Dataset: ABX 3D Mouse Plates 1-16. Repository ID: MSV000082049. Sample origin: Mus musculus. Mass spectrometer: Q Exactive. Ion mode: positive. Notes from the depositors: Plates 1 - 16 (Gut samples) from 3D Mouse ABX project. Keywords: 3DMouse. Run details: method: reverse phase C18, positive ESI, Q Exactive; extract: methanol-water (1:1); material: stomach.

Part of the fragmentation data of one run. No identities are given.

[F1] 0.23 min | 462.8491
168.002	16
189.007	16
195.007	18
198.012	26
198.986	100
204.013	24
210.013	16
216.997	20
219.018	26
231.017	14
240.023	34
249.029	23
261.028	26
270.034	52
283.007	59
291.038	14
301.017	17
312.044	23
321.049	33
342.055	87
343.026	70
351.061	18

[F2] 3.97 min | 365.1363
70.066	16
74.014	6
200.936	6
244.174	7
365.137	100

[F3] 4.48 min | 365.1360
75.963	6
81.070	6
92.946	7
103.938	8
110.022	6
365.137	100

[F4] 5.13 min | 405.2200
51.998	6
62.896	5
126.022	38
152.932	6
328.217	9
331.270	6
405.225	100

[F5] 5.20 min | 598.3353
110.071	6
162.055	100
180.102	63
181.106	11
190.051	35
191.054	6
208.060	63
451.728	5

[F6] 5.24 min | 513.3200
56.977	5
64.030	5
96.925	7
184.073	10
236.883	8
293.727	7
513.317	100

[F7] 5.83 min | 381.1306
54.948	1
78.876	1
381.132	100

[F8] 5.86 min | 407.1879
95.086	3
123.045	3
135.071	3
137.059	3
164.997	3
165.972	4
243.211	4
281.101	6
283.115	15
285.128	4
329.121	8
331.136	35
332.141	4
333.151	100
334.155	3
351.161	22
371.422	3
371.736	3
389.231	12
407.190	9

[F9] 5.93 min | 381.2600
104.107	11
308.229	6
324.341	5
357.303	6
381.262	100

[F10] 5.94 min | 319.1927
56.965	11
60.045	3
95.060	2
250.794	3
319.195	100

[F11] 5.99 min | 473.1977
136.932	7
154.942	22
172.953	38
184.074	1
190.963	12
192.958	3
210.968	23
212.984	2
214.962	1
228.979	27
246.989	2
319.195	30
320.199	2
337.205	29
338.210	2
399.161	4
413.177	1
417.171	1
455.187	30
455.250	1
456.193	4
473.198	100

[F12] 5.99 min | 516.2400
67.055	4
95.086	4
104.107	33
146.983	3
154.942	12
172.953	8
197.985	5
210.970	15
228.979	8
233.943	3
314.658	3
319.197	17
337.206	15
354.662	4
455.189	54
455.692	6
456.197	5
457.234	15
473.199	100

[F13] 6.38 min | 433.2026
136.931	14
154.942	38
172.952	96
190.963	27
192.957	6
198.968	3
210.968	14
211.975	5
212.984	5
228.979	7
377.176	2
415.192	15
433.203	100

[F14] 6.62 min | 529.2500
56.892	3
129.029	4
159.854	3
160.980	3
173.809	4
198.975	100
214.989	6
437.205	65
529.251	17

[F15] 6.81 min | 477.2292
65.060	4
69.970	5
83.086	6
128.087	4
136.931	12
137.000	6
154.942	56
172.953	100
190.962	23
210.968	50
228.978	59
341.240	6
477.230	96

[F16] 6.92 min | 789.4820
184.074	6
317.179	100
318.182	8
335.190	20
391.216	22
392.219	2
437.222	3

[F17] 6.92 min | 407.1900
72.937	2
90.948	3
223.042	2
237.057	2
241.051	4
255.066	2
275.073	2
278.096	3
281.099	4
283.116	2
329.120	8
331.136	14
333.151	100
334.154	11
407.189	5

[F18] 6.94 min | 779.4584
317.179	100
318.182	8
335.190	20
391.216	23
427.193	4

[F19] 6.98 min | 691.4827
69.952	2
70.002	2
158.023	3
248.260	3
311.838	3
317.178	24
321.210	36
335.191	6
339.221	100
340.226	10
352.433	3
357.232	59
358.236	5
361.131	3
451.796	3
634.098	3
691.483	5

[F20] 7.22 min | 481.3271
70.001	7
72.886	6
72.891	7
86.097	11
104.107	7
109.905	7
113.968	7
123.977	6
317.247	11
481.330	100

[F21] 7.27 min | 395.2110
84.960	80
102.970	14
377.200	100
378.205	9
395.211	8

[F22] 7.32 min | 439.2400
56.965	3
319.195	100
320.197	11
337.205	91
338.209	10
393.232	7

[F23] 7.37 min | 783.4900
86.096	5
184.074	35
319.194	100
320.197	8
337.205	94
338.210	9
360.224	4
393.232	46
394.236	6
429.210	12

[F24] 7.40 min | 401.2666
57.070	5
67.054	6
91.926	5
209.993	5
291.083	6
319.196	7
329.178	13
401.267	100

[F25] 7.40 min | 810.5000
60.948	4
86.097	5
168.850	5
184.074	23
185.077	6
319.194	100
337.205	74
362.804	5
379.042	5
393.231	23
415.880	6
442.659	5
456.227	26
467.769	6
473.909	7
593.080	6

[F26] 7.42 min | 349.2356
52.052	1
74.943	1
95.086	2
121.101	2
127.882	1
149.885	1
209.783	1
282.989	2
349.235	100

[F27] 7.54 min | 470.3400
116.088	2
213.088	4
256.009	2
321.240	3
321.277	64
322.278	3
461.812	2
470.337	100

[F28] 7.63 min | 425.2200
55.935	18
57.070	4
72.937	6
90.948	16
95.086	6
129.971	6
131.987	7
146.974	7
151.075	25
151.977	7
166.986	7
184.951	24
185.953	4
186.947	100
204.959	4
289.010	4
308.143	7
309.150	5
310.158	8
329.178	20
342.151	4
347.189	14

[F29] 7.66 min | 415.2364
56.965	4
81.070	2
131.002	5
149.012	2
295.194	12
296.199	6
313.205	100
314.208	28
331.216	45
332.219	13
369.232	3
415.239	7

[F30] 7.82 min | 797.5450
86.096	3
93.025	2
96.021	2
127.078	2
184.073	16
321.210	66
322.215	8
339.221	100
340.224	4
357.233	3
395.247	31
441.254	23
462.668	2
511.458	2
583.193	2
604.192	2
687.369	3

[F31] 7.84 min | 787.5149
86.097	4
125.000	3
184.074	100
321.210	49
322.212	2
339.221	89
340.224	8
357.234	3
395.248	33
396.254	3
431.225	12
467.425	2
558.962	2
659.496	2
733.477	2

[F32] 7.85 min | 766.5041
55.935	9
69.070	5
72.937	5
83.086	4
90.948	6
109.101	4
131.987	4
151.977	4
184.074	6
238.066	13
252.081	12
256.076	11
334.158	10
335.165	16
336.175	100
337.182	49
339.290	47
340.293	5
354.188	10
355.194	47
410.215	22
411.219	15

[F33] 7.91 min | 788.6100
86.097	10
125.000	5
184.074	100
321.210	10
339.221	15
340.225	4
395.248	5

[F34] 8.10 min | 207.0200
115.964	100
116.972	5
124.087	2
133.975	35
156.991	4
165.114	4
165.991	5
184.002	12

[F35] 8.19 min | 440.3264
70.070	3
95.046	3
100.039	3
158.034	14
292.690	4
305.283	5
440.327	100

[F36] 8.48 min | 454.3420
63.917	4
71.070	5
96.895	5
97.100	4
109.853	5
151.062	5
172.049	12
225.889	5
305.282	8
344.373	6
454.342	100

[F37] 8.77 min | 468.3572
56.996	5
80.109	5
142.129	7
184.073	14
186.066	14
227.870	6
285.914	7
305.280	7
468.356	100

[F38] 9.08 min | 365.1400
78.929	6
83.019	6
126.055	11
138.054	9
144.066	12
186.077	16
257.245	7
365.138	100

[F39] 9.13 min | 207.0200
113.964	3
115.964	100
116.972	5
124.087	2
133.975	35
148.087	3
156.991	3
165.114	5
165.991	6
166.098	2
184.002	12

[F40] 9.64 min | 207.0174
115.964	100
116.972	6
133.975	36
156.991	2
165.114	5
165.992	6
184.002	13

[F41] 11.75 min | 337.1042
80.948	24
82.945	41
324.319	4
337.105	100

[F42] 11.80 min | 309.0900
90.977	14
121.966	5
138.993	4
186.993	4
210.009	4
227.036	12
228.020	9
229.015	12
245.046	2
251.036	3
268.062	100
269.065	6
309.089	10

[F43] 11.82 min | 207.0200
113.964	5
114.966	2
115.964	100
116.972	6
131.974	3
133.975	36
156.991	4
165.114	2
165.991	6
184.002	11
